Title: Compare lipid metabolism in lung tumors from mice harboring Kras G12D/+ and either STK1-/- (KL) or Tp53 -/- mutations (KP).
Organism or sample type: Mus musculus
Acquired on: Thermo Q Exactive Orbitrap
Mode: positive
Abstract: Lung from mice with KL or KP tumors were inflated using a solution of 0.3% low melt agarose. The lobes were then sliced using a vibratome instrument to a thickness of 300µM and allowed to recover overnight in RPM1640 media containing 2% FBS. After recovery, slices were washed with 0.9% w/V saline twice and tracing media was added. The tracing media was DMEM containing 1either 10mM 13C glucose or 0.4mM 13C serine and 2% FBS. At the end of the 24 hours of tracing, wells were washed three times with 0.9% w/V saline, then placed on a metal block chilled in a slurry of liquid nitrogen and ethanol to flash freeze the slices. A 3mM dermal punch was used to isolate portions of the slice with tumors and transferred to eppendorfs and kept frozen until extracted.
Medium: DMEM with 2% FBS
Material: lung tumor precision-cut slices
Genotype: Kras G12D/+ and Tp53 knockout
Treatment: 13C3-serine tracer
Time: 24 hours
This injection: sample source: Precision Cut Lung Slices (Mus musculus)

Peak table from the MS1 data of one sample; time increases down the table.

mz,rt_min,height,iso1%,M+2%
942.881,16.04,7.1e5,-,-
564.543,16.04,6.9e5,-,-
899.709,16.05,1.6e6,69,-
859.714,16.05,1.1e6,60,-
837.734,16.05,5.7e5,-,-
920.827,16.05,5.7e5,-,-
750.712,16.06,4.9e6,-,-
720.650,16.06,3.1e6,54,-
1685.465,16.06,1.6e6,54,25
992.900,16.06,1.6e6,-,-
752.719,16.06,1.1e6,-,-
685.613,16.06,7.9e5,69,-
1503.007,16.06,5.5e5,-,-
878.780,16.07,3.7e6,65,-
947.709,16.07,2.4e6,83,28
1679.507,16.07,2.1e6,109,73
860.769,16.07,9.4e5,73,-
963.683,16.07,7.0e5,-,-
915.684,16.07,5.9e5,59,-
890.792,16.07,2.3e6,56,41
862.785,16.07,8.6e5,-,-
1419.006,16.07,5.4e5,-,-
901.712,16.08,4.6e5,-,-
551.503,16.09,3.6e6,34,9
1478.011,16.09,3.1e6,104,49
627.534,16.09,2.5e6,50,18
1499.993,16.09,1.9e6,88,50
880.788,16.09,5.9e5,-,-
1495.038,16.10,4.1e6,98,52
856.737,16.10,1.8e6,-,-
666.676,16.10,1.8e6,-,-
667.679,16.10,1.4e6,-,-
1684.462,16.10,1.4e6,-,-
863.789,16.10,6.4e5,-,-
964.687,16.10,5.9e5,-,-
897.757,16.11,3.4e6,26,-
812.761,16.11,5.7e5,-,-
921.830,16.11,4.8e5,-,-
668.682,16.12,1.2e6,34,-
871.746,16.14,2.8e6,-,-
914.854,16.14,1.2e6,-,-
699.595,16.14,1.8e6,51,-
890.834,16.14,1.4e6,61,-
749.547,16.14,1.2e6,55,-
876.802,16.14,7.6e5,-,-
967.758,16.14,7.1e5,-,-
577.509,16.14,5.4e5,-,-
888.828,16.15,8.9e5,-,-
910.761,16.17,5.5e5,-,-
810.755,16.18,3.4e6,-,-
886.822,16.18,2.9e6,70,-
889.832,16.18,2.4e6,-,-
563.539,16.18,1.4e6,-,-
993.903,16.18,1.2e6,-,-
994.330,16.18,5.7e5,97,59
873.694,16.19,5.5e6,67,-
935.883,16.19,1.5e6,-,-
716.618,16.19,7.8e5,43,-
984.876,16.20,9.5e5,-,-
811.758,16.21,1.8e6,-,-
889.668,16.21,1.4e6,66,-
1509.413,16.21,5.4e5,-,-
540.534,16.21,5.2e5,-,-
566.549,16.21,4.7e5,-,-
820.783,16.21,4.7e5,-,-
830.723,16.21,3.2e6,-,-
875.701,16.21,1.1e6,-,-
915.856,16.21,8.4e5,-,-
861.809,16.21,8.2e5,-,-
934.734,16.21,6.8e5,-,-
642.654,16.21,6.6e5,-,-
841.763,16.21,5.7e5,-,-
1705.434,16.21,5.3e5,-,-
837.810,16.22,3.5e6,32,47
934.880,16.22,2.6e6,-,-
1531.393,16.22,1.2e6,100,63
1035.907,16.22,8.5e5,-,-
927.808,16.22,6.3e5,-,-
1357.348,16.22,5.1e5,-,-
997.787,16.22,4.6e5,-,-
819.778,16.23,5.8e5,-,-
986.888,16.23,4.6e5,68,-
1510.416,16.24,6.8e5,55,-
643.658,16.24,5.0e5,-,-
700.657,16.25,5.5e6,50,18
931.786,16.25,7.1e5,-,-
1356.345,16.25,5.0e5,-,-
1378.327,16.25,4.8e5,118,71
1582.413,16.25,4.6e5,55,-
663.675,16.26,1.9e6,-,-
1032.895,16.26,1.6e6,-,-
737.724,16.26,6.5e5,53,-
933.731,16.28,8.3e5,-,-
831.727,16.28,2.1e6,-,-
671.503,16.28,5.4e5,48,-
836.807,16.30,5.3e6,-,-
1446.026,16.31,1.5e6,-,-
537.524,16.31,9.6e5,-,-
1043.788,16.31,8.0e5,-,-
860.806,16.32,1.4e6,-,-
960.775,16.32,5.4e5,-,-
798.681,16.32,4.5e5,-,-
636.665,16.33,3.0e6,46,-
705.695,16.33,2.1e6,-,-
1449.977,16.33,9.9e5,-,-
1427.995,16.34,1.4e6,87,42
840.820,16.34,9.5e5,-,-
570.524,16.34,7.7e5,-,-
686.680,16.35,2.6e6,54,15
1445.022,16.35,1.7e6,-,-
913.803,16.35,8.0e5,-,-
704.691,16.35,4.0e6,-,-
994.907,16.35,5.6e5,-,-
858.694,16.35,4.7e5,-,-
1042.786,16.36,9.6e5,-,-
1450.981,16.36,8.3e5,-,-
706.698,16.36,6.2e5,-,-
983.874,16.37,2.0e6,-,-
912.799,16.37,1.3e6,-,-
1033.899,16.37,1.2e6,-,-
746.665,16.37,1.1e6,54,-
1447.028,16.37,8.2e5,-,-
936.886,16.37,6.5e5,-,-
1036.907,16.37,4.8e5,78,-
924.713,16.38,3.4e6,-,-
954.758,16.38,2.0e6,48,-
1013.699,16.38,1.4e6,-,-
911.791,16.38,9.4e5,-,-
1000.824,16.38,9.2e5,-,-
1022.779,16.38,6.7e5,89,-
997.725,16.39,4.6e6,79,28
919.886,16.39,7.8e5,-,-
881.742,16.40,1.6e6,-,-
1035.796,16.40,5.3e5,-,-
910.856,16.41,1.9e6,-,-
939.684,16.41,1.4e6,-,-
925.715,16.41,1.4e6,-,-
684.613,16.41,1.2e6,53,-
1014.702,16.41,9.5e5,53,-
611.597,16.41,6.6e5,-,-
1051.914,16.42,8.1e5,-,-
593.586,16.42,5.0e5,-,-
909.850,16.44,5.1e6,-,-
921.763,16.44,4.3e6,-,-
941.807,16.44,1.8e6,-,-
996.783,16.44,1.1e6,-,-
625.519,16.44,6.5e5,54,-
1034.791,16.44,5.9e5,-,-
874.726,16.45,3.7e6,53,19
947.709,16.45,3.3e6,64,-
953.756,16.45,3.0e6,-,-
712.602,16.45,2.5e6,59,19
865.668,16.45,2.2e6,-,-
928.796,16.45,1.6e6,-,-
589.516,16.45,1.2e6,46,-
887.764,16.45,6.5e5,-,-
1052.918,16.45,5.9e5,-,-
940.687,16.47,1.1e6,-,-
660.614,16.47,8.0e5,-,-
952.814,16.47,6.8e5,-,-
964.686,16.47,6.6e5,40,-
917.877,16.47,5.6e5,-,-
961.779,16.47,5.0e5,-,-
998.817,16.48,3.0e6,72,-
929.799,16.48,1.1e6,-,-
886.761,16.48,9.1e5,-,-
565.555,16.48,6.4e5,-,-
863.752,16.48,5.1e5,-,-
969.733,16.48,8.8e5,67,-
809.732,16.48,4.9e5,-,-
807.726,16.51,5.1e6,32,-
850.697,16.51,5.0e6,29,-
1454.011,16.51,3.6e6,84,45
905.747,16.51,2.8e6,-,-
1475.993,16.51,2.1e6,87,51
866.672,16.51,1.2e6,-,-
915.838,16.51,8.2e5,-,-
848.752,16.51,7.4e5,-,-
888.766,16.51,6.2e5,-,-
1471.038,16.52,4.4e6,92,49
601.519,16.52,4.4e6,43,7
919.716,16.52,3.7e6,54,20
951.811,16.52,2.4e6,-,-
963.684,16.52,9.9e5,-,-
547.472,16.52,8.8e5,-,-
862.750,16.52,7.7e5,-,-
827.713,16.52,6.7e5,82,-
912.864,16.52,5.1e5,-,-
874.749,16.53,1.4e6,56,-
603.535,16.53,8.9e5,54,-
881.760,16.54,6.3e5,-,-
1457.021,16.55,5.1e5,-,-
882.758,16.55,5.8e5,-,-
893.797,16.55,4.7e5,-,-
915.777,16.56,8.3e5,61,-
524.475,16.57,5.5e5,-,-
913.832,16.58,3.5e6,53,-
771.717,16.58,2.4e6,21,-
978.759,16.58,1.5e6,-,-
635.597,16.58,6.9e5,36,-
